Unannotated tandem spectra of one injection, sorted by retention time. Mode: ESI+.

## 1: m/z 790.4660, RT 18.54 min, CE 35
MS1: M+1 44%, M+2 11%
# Peak m/z | intensity [%]
754.4972 | 6
772.3694 | 100

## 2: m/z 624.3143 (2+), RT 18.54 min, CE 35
# Peak m/z | intensity [%]
606.3101 | 100
607.1992 | 7

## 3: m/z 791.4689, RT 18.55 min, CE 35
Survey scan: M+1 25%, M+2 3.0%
# Peak m/z | intensity [%]
773.3700 | 100

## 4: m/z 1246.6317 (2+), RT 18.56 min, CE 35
# Peak m/z | intensity [%]
610.4675 | 7
772.4212 | 6
1210.4996 | 76
1228.4268 | 100

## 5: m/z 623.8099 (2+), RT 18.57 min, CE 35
# Peak m/z | intensity [%]
189.1168 | 21
411.2341 | 77
412.2146 | 19
414.2285 | 17
436.1461 | 17
461.0974 | 30
462.1607 | 64
477.3004 | 20
495.2482 | 16
519.5019 | 29
591.5410 | 18
605.2854 | 62
606.3482 | 100
831.3201 | 17

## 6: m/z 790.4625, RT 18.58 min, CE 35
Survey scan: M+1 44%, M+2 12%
# Peak m/z | intensity [%]
754.4380 | 6
772.4388 | 100

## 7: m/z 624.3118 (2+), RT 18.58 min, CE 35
# Peak m/z | intensity [%]
413.2772 | 6
462.2607 | 5
606.2955 | 100
607.2380 | 7

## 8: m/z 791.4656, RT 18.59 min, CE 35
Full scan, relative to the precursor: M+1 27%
# Peak m/z | intensity [%]
755.5431 | 10
773.3965 | 100

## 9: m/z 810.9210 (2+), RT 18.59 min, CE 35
# Peak m/z | intensity [%]
665.7963 | 10
666.4891 | 9
679.7823 | 45
680.4315 | 41
722.5473 | 24
736.3178 | 100
736.9638 | 86
787.7884 | 13
788.4539 | 18
793.1829 | 12
1065.3821 | 10
1164.5083 | 28
1165.5072 | 16
1221.4602 | 11

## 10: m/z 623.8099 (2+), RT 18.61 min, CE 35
# Peak m/z | intensity [%]
189.2531 | 33
195.1556 | 28
379.2487 | 22
411.2428 | 68
436.1349 | 19
462.1204 | 23
476.9974 | 21
501.4427 | 19
519.6984 | 62
563.0453 | 67
584.5244 | 22
605.2747 | 89
606.2478 | 100
830.7200 | 22

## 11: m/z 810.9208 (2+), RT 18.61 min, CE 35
# Peak m/z | intensity [%]
666.0457 | 26
680.1108 | 96
722.5689 | 26
727.6465 | 7
728.4839 | 7
736.2591 | 100
736.9992 | 100
788.1045 | 31
793.5867 | 15
1065.5352 | 12
1066.5028 | 7
1164.4885 | 26
1165.5293 | 20
1221.5431 | 14

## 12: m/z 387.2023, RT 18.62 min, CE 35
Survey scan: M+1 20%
# Peak m/z | intensity [%]
123.1388 | 5
149.1052 | 5
165.1452 | 4
189.2270 | 6
207.0562 | 50
225.1082 | 58
333.1872 | 10
351.1954 | 42
369.2052 | 100

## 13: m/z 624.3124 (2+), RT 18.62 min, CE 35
# Peak m/z | intensity [%]
189.1409 | 7
256.0798 | 6
376.2327 | 8
413.3309 | 12
436.1059 | 5
462.1044 | 5
477.1980 | 10
495.2187 | 9
557.6536 | 5
588.2842 | 5
606.3148 | 100
607.2365 | 19
615.3684 | 4

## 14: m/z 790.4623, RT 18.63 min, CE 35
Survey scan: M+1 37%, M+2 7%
# Peak m/z | intensity [%]
754.5609 | 7
772.3354 | 100

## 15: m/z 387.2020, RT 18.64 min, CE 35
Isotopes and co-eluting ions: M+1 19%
# Peak m/z | intensity [%]
149.1903 | 9
161.1787 | 8
189.1964 | 12
207.1188 | 100
224.9176 | 51
351.1368 | 22
369.2483 | 49
378.3307 | 5

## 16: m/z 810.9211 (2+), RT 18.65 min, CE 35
# Peak m/z | intensity [%]
666.0427 | 20
679.8171 | 55
680.4651 | 42
722.3541 | 12
723.1401 | 10
727.6778 | 13
736.2612 | 100
736.9906 | 83
788.0716 | 30
793.5285 | 11
1065.4397 | 8
1164.4458 | 28
1165.5035 | 15
1221.5925 | 13

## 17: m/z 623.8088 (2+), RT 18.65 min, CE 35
# Peak m/z | intensity [%]
189.0614 | 13
256.0699 | 17
375.1962 | 12
376.1539 | 21
411.2171 | 42
413.8981 | 9
461.6509 | 14
477.3181 | 18
504.2763 | 26
538.1544 | 15
562.9260 | 14
591.1185 | 15
605.1721 | 48
606.2755 | 100

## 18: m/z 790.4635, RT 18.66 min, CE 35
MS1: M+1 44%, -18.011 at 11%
# Peak m/z | intensity [%]
772.3156 | 100

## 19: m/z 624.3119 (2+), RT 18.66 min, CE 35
# Peak m/z | intensity [%]
256.1718 | 4
376.0427 | 7
413.2102 | 5
495.0961 | 6
606.2697 | 100
607.3839 | 11

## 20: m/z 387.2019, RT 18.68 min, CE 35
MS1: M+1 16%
# Peak m/z | intensity [%]
149.1691 | 8
161.1530 | 5
189.0950 | 16
207.1375 | 100
224.9228 | 48
246.2386 | 4
341.1788 | 4
351.1826 | 8
369.1995 | 52
378.1263 | 11

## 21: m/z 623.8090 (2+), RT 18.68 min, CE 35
# Peak m/z | intensity [%]
189.2014 | 6
255.9173 | 12
289.0889 | 5
376.1973 | 11
411.2648 | 20
436.2211 | 6
460.9704 | 9
477.2613 | 4
503.4774 | 6
524.3018 | 4
538.1284 | 15
569.2039 | 5
605.1823 | 24
606.3304 | 100

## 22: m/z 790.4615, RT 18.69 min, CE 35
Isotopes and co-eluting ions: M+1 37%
# Peak m/z | intensity [%]
754.5791 | 10
772.3354 | 100

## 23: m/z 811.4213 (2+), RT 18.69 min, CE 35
# Peak m/z | intensity [%]
666.1873 | 12
680.2159 | 52
680.9987 | 20
722.8312 | 19
728.1253 | 6
736.7625 | 100
737.4286 | 32
788.4709 | 20
793.7711 | 10
1066.4678 | 6
1164.4944 | 8
1165.5192 | 18
1166.6088 | 5
1222.5502 | 8

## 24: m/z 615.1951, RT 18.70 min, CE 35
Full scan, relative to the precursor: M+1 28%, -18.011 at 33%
# Peak m/z | intensity [%]
477.0923 | 26
495.0229 | 15
501.1021 | 5
530.9962 | 5
543.0182 | 17
561.1454 | 11
579.0657 | 100
597.0048 | 98

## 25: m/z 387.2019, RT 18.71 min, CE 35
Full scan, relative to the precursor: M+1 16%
# Peak m/z | intensity [%]
189.0386 | 11
207.1589 | 100
215.0621 | 4
225.0129 | 30
246.2118 | 9
308.0708 | 4
309.1153 | 12
333.1992 | 5
341.2415 | 4
351.2847 | 13
358.8967 | 6
363.2307 | 4
369.2747 | 43
378.0400 | 12

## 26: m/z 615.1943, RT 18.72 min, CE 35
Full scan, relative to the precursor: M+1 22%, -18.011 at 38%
# Peak m/z | intensity [%]
447.1292 | 4
477.1781 | 25
495.0853 | 13
501.1577 | 6
531.0250 | 5
543.0646 | 15
561.1674 | 11
579.0035 | 100
597.0258 | 95

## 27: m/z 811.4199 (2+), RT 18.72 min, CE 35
# Peak m/z | intensity [%]
666.1600 | 17
667.0259 | 7
680.3613 | 64
722.8459 | 16
736.7424 | 100
737.4421 | 54
788.5439 | 30
793.6710 | 13
1065.5067 | 7
1066.4401 | 8
1164.4624 | 9
1165.5531 | 20
1166.6006 | 7
1222.5176 | 11

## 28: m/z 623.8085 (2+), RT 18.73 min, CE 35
# Peak m/z | intensity [%]
606.3832 | 100

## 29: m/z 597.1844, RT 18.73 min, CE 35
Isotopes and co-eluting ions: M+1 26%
# Peak m/z | intensity [%]
308.0889 | 6
309.1425 | 4
315.0691 | 15
339.1136 | 12
368.9684 | 6
381.0822 | 13
399.0264 | 12
417.0295 | 61
434.9716 | 100
579.1163 | 5

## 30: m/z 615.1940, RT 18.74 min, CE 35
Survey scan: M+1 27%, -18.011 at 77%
# Peak m/z | intensity [%]
477.0453 | 30
494.9801 | 15
501.0698 | 6
531.0574 | 5
543.0767 | 14
560.9935 | 11
579.1624 | 93
596.9476 | 100

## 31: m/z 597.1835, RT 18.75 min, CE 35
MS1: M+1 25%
# Peak m/z | intensity [%]
308.0854 | 6
315.0414 | 12
339.1642 | 11
369.0009 | 6
381.0660 | 11
399.0498 | 13
417.0984 | 60
434.9133 | 100
579.1868 | 5

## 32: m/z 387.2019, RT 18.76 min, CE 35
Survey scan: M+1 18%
# Peak m/z | intensity [%]
161.1402 | 15
225.2659 | 16
299.7524 | 13
303.2686 | 14
309.2672 | 32
325.3767 | 15
334.3911 | 15
337.3917 | 17
341.6673 | 13
343.2521 | 43
351.1173 | 13
368.9671 | 100
377.9626 | 26
378.8424 | 26

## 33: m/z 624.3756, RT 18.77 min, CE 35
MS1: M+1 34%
# Peak m/z | intensity [%]
606.3572 | 100

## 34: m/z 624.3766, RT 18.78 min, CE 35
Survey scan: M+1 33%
# Peak m/z | intensity [%]
606.3477 | 100

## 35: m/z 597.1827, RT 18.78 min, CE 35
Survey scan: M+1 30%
# Peak m/z | intensity [%]
308.0391 | 4
315.1651 | 12
339.1486 | 10
369.0353 | 7
381.1309 | 12
399.0684 | 15
417.0221 | 57
434.9446 | 100
578.9875 | 7

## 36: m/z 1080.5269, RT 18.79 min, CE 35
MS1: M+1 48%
# Peak m/z | intensity [%]
426.3945 | 6
444.4074 | 73
462.3742 | 10
606.3691 | 36
624.4329 | 7
768.4402 | 7
900.3469 | 8
930.4351 | 24
948.4480 | 10
1062.3557 | 100

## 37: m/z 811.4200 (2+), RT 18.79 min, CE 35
# Peak m/z | intensity [%]
666.1943 | 11
680.2198 | 44
680.8508 | 12
722.8301 | 10
728.0841 | 7
736.9075 | 100
788.3098 | 13
788.9349 | 6
793.7594 | 10
1066.3884 | 6
1164.3429 | 7
1165.4556 | 17
1166.5754 | 7
1222.5042 | 8

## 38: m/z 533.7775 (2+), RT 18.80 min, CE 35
# Peak m/z | intensity [%]
180.0219 | 30
371.2565 | 30
384.2957 | 48
403.3340 | 26
404.1177 | 46
452.2494 | 26
473.2214 | 26
489.2683 | 25
497.6844 | 68
506.7382 | 33
515.1193 | 100
516.1400 | 48
602.8782 | 31
801.4473 | 37

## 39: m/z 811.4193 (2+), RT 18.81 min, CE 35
# Peak m/z | intensity [%]
666.2108 | 12
680.2342 | 42
680.9922 | 14
722.8122 | 10
736.8992 | 100
737.9333 | 6
788.5759 | 18
793.3118 | 5
794.0322 | 8
1066.4189 | 7
1164.6648 | 7
1165.5083 | 13
1166.5315 | 6
1222.5638 | 7

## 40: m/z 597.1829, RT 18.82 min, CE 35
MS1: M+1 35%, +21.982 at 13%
# Peak m/z | intensity [%]
285.0805 | 4
308.0881 | 6
309.1662 | 6
315.0034 | 12
339.2432 | 14
368.9977 | 6
381.0617 | 12
399.0294 | 12
417.0999 | 59
435.0016 | 100

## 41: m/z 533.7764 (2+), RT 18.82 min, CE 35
# Peak m/z | intensity [%]
285.2782 | 35
308.1895 | 26
368.1685 | 30
371.2069 | 32
372.2696 | 33
384.1786 | 44
402.9919 | 25
454.4328 | 29
479.7681 | 31
489.3721 | 41
497.3637 | 79
515.2027 | 100
516.1791 | 95
671.6723 | 28

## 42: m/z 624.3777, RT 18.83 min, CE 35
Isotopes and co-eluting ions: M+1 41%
# Peak m/z | intensity [%]
606.3497 | 100

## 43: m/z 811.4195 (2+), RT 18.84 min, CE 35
# Peak m/z | intensity [%]
666.1932 | 11
680.1898 | 43
680.9383 | 16
722.7961 | 10
736.4460 | 26
737.1562 | 100
788.5219 | 18
793.6478 | 10
995.3994 | 5
1066.4686 | 7
1164.4077 | 8
1165.4838 | 14
1166.4875 | 6
1222.4963 | 8

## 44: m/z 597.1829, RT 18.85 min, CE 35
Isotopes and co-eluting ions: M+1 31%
# Peak m/z | intensity [%]
179.0096 | 4
284.9646 | 4
297.2468 | 7
308.1578 | 25
309.2057 | 14
315.0142 | 12
339.1508 | 12
368.9382 | 5
381.1494 | 14
399.0763 | 15
417.1223 | 53
434.4234 | 10
435.0656 | 100
578.8130 | 10

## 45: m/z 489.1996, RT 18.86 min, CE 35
# Peak m/z | intensity [%]
241.0810 | 26
308.3844 | 17
309.2603 | 29
358.3638 | 16
359.2773 | 26
381.1606 | 19
408.0163 | 61
413.9503 | 24
425.8056 | 16
435.1391 | 15
454.2742 | 35
470.6844 | 61
471.3188 | 100
479.7977 | 42

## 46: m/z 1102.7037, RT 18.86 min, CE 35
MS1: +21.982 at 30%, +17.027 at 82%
# Peak m/z | intensity [%]
485.3379 | 16
486.2748 | 25
504.2756 | 6
607.5057 | 12
647.3256 | 20
648.3410 | 27
665.2772 | 88
666.3589 | 100
746.6036 | 7
892.2708 | 12
893.3546 | 7
989.3322 | 12
1044.4019 | 24
1084.4816 | 62

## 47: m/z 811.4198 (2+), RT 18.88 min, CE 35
# Peak m/z | intensity [%]
666.2123 | 10
666.9393 | 4
680.3395 | 55
722.9664 | 14
728.3966 | 6
736.7975 | 100
737.4858 | 31
788.4791 | 21
793.5264 | 12
1066.5264 | 5
1164.6660 | 6
1165.5291 | 17
1166.4712 | 5
1222.5559 | 9

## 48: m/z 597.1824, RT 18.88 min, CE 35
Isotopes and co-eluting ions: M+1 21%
# Peak m/z | intensity [%]
308.1071 | 32
309.1351 | 27
315.1265 | 7
339.2509 | 8
381.1022 | 10
399.0867 | 9
417.1620 | 44
434.9285 | 100

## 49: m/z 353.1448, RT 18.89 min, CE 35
# Peak m/z | intensity [%]
147.0400 | 4
199.1115 | 5
233.2419 | 9
271.2288 | 9
272.1759 | 6
294.2353 | 9
306.9817 | 6
308.0221 | 100
309.2420 | 14
317.0690 | 7
321.3392 | 12
326.0948 | 4
335.1611 | 47
343.8234 | 9

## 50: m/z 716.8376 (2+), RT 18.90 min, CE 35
# Peak m/z | intensity [%]
305.3202 | 16
545.1074 | 21
552.4529 | 24
553.8142 | 68
555.4841 | 22
558.8423 | 23
587.2849 | 15
662.0092 | 21
681.1424 | 37
684.9520 | 16
698.0853 | 100
700.4008 | 18
769.7873 | 15
773.2853 | 20

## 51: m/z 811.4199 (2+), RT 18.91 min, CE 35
# Peak m/z | intensity [%]
666.1942 | 10
667.0889 | 4
680.2219 | 35
681.0283 | 16
722.7543 | 8
723.3942 | 4
728.0970 | 6
736.9725 | 100
788.6082 | 16
793.7087 | 11
1066.4315 | 9
1164.5597 | 7
1165.5548 | 16
1222.4567 | 6

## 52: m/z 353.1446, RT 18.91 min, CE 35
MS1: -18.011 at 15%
# Peak m/z | intensity [%]
155.1091 | 27
256.1558 | 9
265.3163 | 10
266.1458 | 12
285.7737 | 8
308.1966 | 100
310.9205 | 14
319.3131 | 17
321.1682 | 12
322.2800 | 9
325.2137 | 10
335.0909 | 69
335.7591 | 24
338.1403 | 12

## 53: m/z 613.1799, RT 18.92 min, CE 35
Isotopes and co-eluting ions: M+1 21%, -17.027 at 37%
# Peak m/z | intensity [%]
289.1533 | 81
397.2237 | 12
398.2310 | 31
399.2302 | 25
400.2957 | 31
401.2919 | 10
433.1887 | 20
448.1642 | 100
449.1690 | 14
450.2950 | 55
451.1430 | 72
580.3758 | 23
581.4836 | 9
594.4655 | 34

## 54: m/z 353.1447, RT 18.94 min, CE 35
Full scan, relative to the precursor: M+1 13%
# Peak m/z | intensity [%]
191.1395 | 12
292.2708 | 5
293.3263 | 6
294.2073 | 5
308.0264 | 55
309.1094 | 13
319.2435 | 4
335.1828 | 100
336.3513 | 6
344.3008 | 25

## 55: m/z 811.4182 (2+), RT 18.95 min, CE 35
# Peak m/z | intensity [%]
666.3913 | 19
679.9423 | 21
680.5930 | 44
722.8557 | 14
736.7753 | 100
737.4689 | 30
788.3023 | 16
789.0803 | 7
793.7385 | 8
802.1003 | 6
1066.4551 | 8
1164.4900 | 9
1165.5322 | 19
1222.5721 | 8

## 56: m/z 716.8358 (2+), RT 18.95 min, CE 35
# Peak m/z | intensity [%]
441.9738 | 31
444.2610 | 39
540.3834 | 31
543.1776 | 34
549.0060 | 51
555.2514 | 61
603.8802 | 32
638.6859 | 42
642.9123 | 55
698.0220 | 86
702.8686 | 96
749.3328 | 33
754.5471 | 100
881.5249 | 34

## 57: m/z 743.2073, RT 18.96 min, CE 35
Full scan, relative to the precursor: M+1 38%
# Peak m/z | intensity [%]
303.1918 | 100
434.9871 | 6
464.9750 | 15
489.1721 | 6
580.7651 | 6
596.8686 | 11
611.0156 | 20
707.2120 | 5
724.3702 | 6
725.2744 | 6

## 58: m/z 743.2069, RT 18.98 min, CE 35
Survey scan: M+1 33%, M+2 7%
# Peak m/z | intensity [%]
303.1275 | 100
435.1452 | 10
448.9524 | 5
465.1464 | 17
597.0850 | 13
611.0302 | 15
724.6482 | 4

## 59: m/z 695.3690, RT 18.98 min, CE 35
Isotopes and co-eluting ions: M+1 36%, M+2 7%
# Peak m/z | intensity [%]
221.1743 | 8
222.1030 | 74
236.2188 | 4
293.1866 | 100
457.1801 | 31
474.2648 | 43
513.3530 | 16
531.2615 | 44
677.4930 | 19
678.3546 | 41

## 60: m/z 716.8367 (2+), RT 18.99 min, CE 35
# Peak m/z | intensity [%]
453.4646 | 11
467.3448 | 20
468.4279 | 26
490.3049 | 30
492.3183 | 17
546.2007 | 34
552.4664 | 33
554.0968 | 35
555.3456 | 20
629.9855 | 13
687.5257 | 12
698.4337 | 100
699.2322 | 59
1057.4543 | 17

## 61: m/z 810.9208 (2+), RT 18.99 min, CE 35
# Peak m/z | intensity [%]
665.7996 | 7
666.4669 | 9
680.0140 | 47
681.0403 | 4
722.6161 | 12
727.6243 | 4
736.5309 | 100
737.3930 | 9
788.0806 | 20
793.6688 | 7
1065.4651 | 7
1164.4956 | 17
1165.4769 | 9
1221.4803 | 7

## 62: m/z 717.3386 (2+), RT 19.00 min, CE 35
# Peak m/z | intensity [%]
382.0388 | 26
541.9538 | 24
549.0485 | 29
554.0063 | 21
554.9728 | 54
557.8417 | 21
568.7206 | 31
616.0807 | 24
644.1429 | 21
663.7759 | 23
682.7167 | 34
699.1677 | 100
913.3472 | 34
1133.4993 | 43

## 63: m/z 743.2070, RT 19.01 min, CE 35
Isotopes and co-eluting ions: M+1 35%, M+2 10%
# Peak m/z | intensity [%]
303.1498 | 100
434.9264 | 12
465.1254 | 15
581.0816 | 8
597.1600 | 9
611.0572 | 18

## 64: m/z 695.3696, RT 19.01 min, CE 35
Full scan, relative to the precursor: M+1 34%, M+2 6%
# Peak m/z | intensity [%]
221.2303 | 9
222.1939 | 75
236.2633 | 5
293.2191 | 100
457.3215 | 31
474.2488 | 54
513.2417 | 16
531.3420 | 45
677.5511 | 14
678.3896 | 41

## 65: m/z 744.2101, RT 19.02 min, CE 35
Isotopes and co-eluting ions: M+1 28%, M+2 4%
# Peak m/z | intensity [%]
303.0426 | 100
304.1097 | 25
345.0894 | 6
435.1246 | 20
436.0137 | 6
449.1171 | 9
465.0772 | 19
579.2129 | 10
596.9016 | 37
598.0009 | 9
610.9368 | 23
611.8866 | 7
677.6590 | 21
725.1487 | 8

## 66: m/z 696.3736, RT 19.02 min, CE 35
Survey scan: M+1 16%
# Peak m/z | intensity [%]
222.1081 | 86
223.2214 | 43
293.2228 | 100
294.1836 | 75
457.1905 | 20
458.2975 | 36
474.3043 | 38
475.3413 | 53
513.2652 | 8
514.3580 | 17
531.2369 | 20
532.2730 | 61
678.3322 | 37
679.2995 | 70

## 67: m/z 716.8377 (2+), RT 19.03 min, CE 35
# Peak m/z | intensity [%]
357.3680 | 35
374.7277 | 24
392.1973 | 22
404.2101 | 35
520.2971 | 23
528.9841 | 42
537.3251 | 30
554.1116 | 61
585.3218 | 27
619.4821 | 34
653.5356 | 21
673.7651 | 32
698.2117 | 61
699.1151 | 100

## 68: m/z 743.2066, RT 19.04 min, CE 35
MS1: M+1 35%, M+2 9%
# Peak m/z | intensity [%]
303.0722 | 100
345.1785 | 6
435.1658 | 12
448.9095 | 5
465.0076 | 17
489.1647 | 5
597.0782 | 15
610.8466 | 18

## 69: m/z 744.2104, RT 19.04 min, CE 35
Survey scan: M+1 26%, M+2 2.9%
# Peak m/z | intensity [%]
303.0969 | 100
345.1730 | 5
435.1144 | 17
448.9905 | 5
465.0665 | 22
477.0193 | 7
489.1378 | 5
507.0742 | 5
579.1794 | 4
596.9081 | 24
610.9443 | 21
725.0253 | 12

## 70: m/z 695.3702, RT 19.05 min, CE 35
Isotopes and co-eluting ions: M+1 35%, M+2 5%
# Peak m/z | intensity [%]
221.2644 | 11
222.1214 | 78
293.2967 | 100
457.3127 | 37
474.2481 | 57
513.4604 | 13
531.3914 | 50
677.3868 | 18
678.3682 | 39

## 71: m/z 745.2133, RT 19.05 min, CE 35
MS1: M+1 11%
# Peak m/z | intensity [%]
303.3604 | 100
304.1813 | 22
305.3673 | 43
308.2317 | 53
389.3229 | 26
435.1084 | 58
465.8779 | 49
611.5435 | 23
612.5627 | 44
666.0069 | 28
667.6094 | 33
670.5783 | 29
679.4105 | 69
728.3038 | 22

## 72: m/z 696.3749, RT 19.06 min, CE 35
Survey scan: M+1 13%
# Peak m/z | intensity [%]
222.1644 | 82
223.2012 | 47
293.1768 | 100
294.1874 | 78
457.1898 | 21
458.2301 | 37
474.3129 | 29
475.2968 | 60
513.5196 | 13
514.4091 | 21
531.3450 | 19
532.3266 | 67
678.4361 | 32
679.4106 | 61

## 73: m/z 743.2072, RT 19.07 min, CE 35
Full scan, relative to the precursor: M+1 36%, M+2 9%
# Peak m/z | intensity [%]
303.1023 | 100
435.1510 | 12
449.1425 | 5
465.2034 | 15
579.2115 | 5
597.0900 | 13
610.9423 | 17

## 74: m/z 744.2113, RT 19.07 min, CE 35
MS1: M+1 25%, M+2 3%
# Peak m/z | intensity [%]
303.0266 | 100
304.1420 | 16
345.1451 | 5
435.1372 | 20
448.7386 | 5
465.1354 | 23
581.1150 | 6
596.9737 | 27
598.2023 | 6
610.8731 | 19
612.1398 | 6
677.6688 | 5
725.0550 | 10
726.1933 | 5

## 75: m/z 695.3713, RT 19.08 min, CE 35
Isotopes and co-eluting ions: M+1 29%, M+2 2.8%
# Peak m/z | intensity [%]
222.1565 | 70
236.2376 | 5
293.2906 | 100
457.3812 | 29
474.3044 | 54
513.2369 | 17
531.3560 | 51
677.4285 | 17
678.3305 | 40

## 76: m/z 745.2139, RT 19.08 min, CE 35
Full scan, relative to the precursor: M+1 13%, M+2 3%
# Peak m/z | intensity [%]
229.2579 | 11
303.1672 | 100
304.1728 | 45
305.2301 | 32
437.0488 | 22
465.0605 | 17
500.9695 | 13
581.0784 | 11
599.0997 | 10
612.3842 | 22
613.1533 | 17
655.2946 | 13
657.3946 | 28
727.3389 | 39

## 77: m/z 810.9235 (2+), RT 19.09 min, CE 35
# Peak m/z | intensity [%]
666.0034 | 24
680.0267 | 86
680.9453 | 10
722.6321 | 26
736.2957 | 100
736.9891 | 93
788.0959 | 37
793.6608 | 10
994.4536 | 8
1065.3907 | 14
1164.4614 | 28
1165.5181 | 18
1221.5283 | 12
1222.5032 | 10

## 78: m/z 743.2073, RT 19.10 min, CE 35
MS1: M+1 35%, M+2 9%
# Peak m/z | intensity [%]
303.1514 | 100
345.2152 | 4
435.1085 | 16
449.0289 | 7
465.0291 | 20
596.9542 | 18
610.8890 | 27

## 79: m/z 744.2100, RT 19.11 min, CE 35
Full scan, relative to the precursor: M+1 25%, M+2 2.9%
# Peak m/z | intensity [%]
303.0886 | 100
304.0308 | 53
316.2670 | 9
379.1147 | 19
449.0047 | 8
465.2236 | 16
465.8696 | 11
579.9243 | 9
581.8915 | 10
596.9178 | 36
662.8983 | 14
677.9223 | 69
678.8847 | 15
725.9370 | 15

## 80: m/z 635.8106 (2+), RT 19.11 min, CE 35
# Peak m/z | intensity [%]
221.0804 | 44
308.1274 | 24
369.1868 | 22
386.9730 | 54
397.1401 | 69
415.3809 | 25
473.2463 | 51
474.2714 | 30
575.4405 | 77
591.5676 | 23
599.3056 | 23
604.1895 | 23
617.3922 | 100
743.8274 | 26

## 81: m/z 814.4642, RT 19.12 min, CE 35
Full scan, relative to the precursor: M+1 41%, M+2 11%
# Peak m/z | intensity [%]
412.4375 | 8
430.3234 | 11
490.4207 | 5
574.4133 | 7
592.3572 | 11
616.3706 | 4
634.3942 | 56
652.3405 | 4
754.3657 | 100

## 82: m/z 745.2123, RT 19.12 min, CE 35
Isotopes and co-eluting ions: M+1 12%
# Peak m/z | intensity [%]
303.2106 | 100
304.0942 | 32
305.1313 | 25
516.8489 | 18
573.9113 | 22
582.5273 | 21
597.0970 | 22
597.7650 | 45
599.2146 | 17
613.0187 | 17
663.7342 | 22
678.1933 | 29
679.2839 | 53
727.2210 | 30

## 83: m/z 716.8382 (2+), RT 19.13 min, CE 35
# Peak m/z | intensity [%]
403.5096 | 26
406.3331 | 22
537.3445 | 23
554.4889 | 51
587.3926 | 32
610.1451 | 27
662.1385 | 31
676.6724 | 24
680.8898 | 36
688.6872 | 22
697.9844 | 100
700.3668 | 32
807.9670 | 26
841.3597 | 28

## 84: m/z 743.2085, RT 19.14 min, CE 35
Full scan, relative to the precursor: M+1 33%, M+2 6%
# Peak m/z | intensity [%]
303.2030 | 100
435.0314 | 11
448.9548 | 5
465.0524 | 15
581.0651 | 5
597.0659 | 12
610.9594 | 14

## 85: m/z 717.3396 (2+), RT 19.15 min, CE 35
# Peak m/z | intensity [%]
442.3430 | 23
445.2722 | 11
471.3215 | 11
553.3570 | 32
588.1346 | 18
670.0460 | 22
675.1725 | 26
697.0345 | 10
699.2751 | 100
704.1819 | 19
832.5933 | 25
836.0660 | 12
1052.6819 | 15
1285.4738 | 17

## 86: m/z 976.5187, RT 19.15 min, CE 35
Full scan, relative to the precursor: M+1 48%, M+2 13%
# Peak m/z | intensity [%]
574.4438 | 9
592.4237 | 17
652.3758 | 5
754.3895 | 14
916.3887 | 100

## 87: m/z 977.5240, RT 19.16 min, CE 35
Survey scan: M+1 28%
# Peak m/z | intensity [%]
574.4068 | 12
575.4618 | 7
592.3781 | 18
593.4010 | 11
652.3439 | 6
754.4310 | 10
755.4846 | 12
916.3854 | 88
917.4055 | 100

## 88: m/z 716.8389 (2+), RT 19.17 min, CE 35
# Peak m/z | intensity [%]
509.2534 | 56
536.2175 | 56
554.1768 | 40
580.7397 | 25
587.2757 | 52
588.3046 | 31
599.9409 | 30
626.5352 | 36
679.8776 | 27
698.3827 | 100
703.2088 | 66
876.2596 | 29
899.8738 | 35
1156.2454 | 50

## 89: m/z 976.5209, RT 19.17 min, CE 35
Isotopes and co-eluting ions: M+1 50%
# Peak m/z | intensity [%]
574.3519 | 10
592.4630 | 17
652.4426 | 6
754.4513 | 13
916.3976 | 100

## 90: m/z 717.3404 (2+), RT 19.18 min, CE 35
# Peak m/z | intensity [%]
471.8527 | 40
527.0859 | 31
541.6063 | 43
554.6606 | 31
569.1225 | 39
596.0884 | 51
606.7775 | 37
628.0728 | 33
629.2205 | 36
672.8250 | 50
699.0781 | 100
849.7423 | 40
869.2123 | 44
945.9117 | 39

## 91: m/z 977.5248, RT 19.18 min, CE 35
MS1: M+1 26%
# Peak m/z | intensity [%]
545.3772 | 4
574.3392 | 10
575.4444 | 8
592.4167 | 19
593.5427 | 12
652.4132 | 6
754.4141 | 11
755.5014 | 10
916.4301 | 89
917.3980 | 100

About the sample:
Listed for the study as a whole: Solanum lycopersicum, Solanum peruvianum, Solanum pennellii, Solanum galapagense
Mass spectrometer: LTQ-FT (Thermo Fisher Scientific)
This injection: tissue: fruit; organism: Solanum lycopersicum; cultivar: Micro-Tom
Project: Comparison of fruit metabolites among tomato varieties 2
Repository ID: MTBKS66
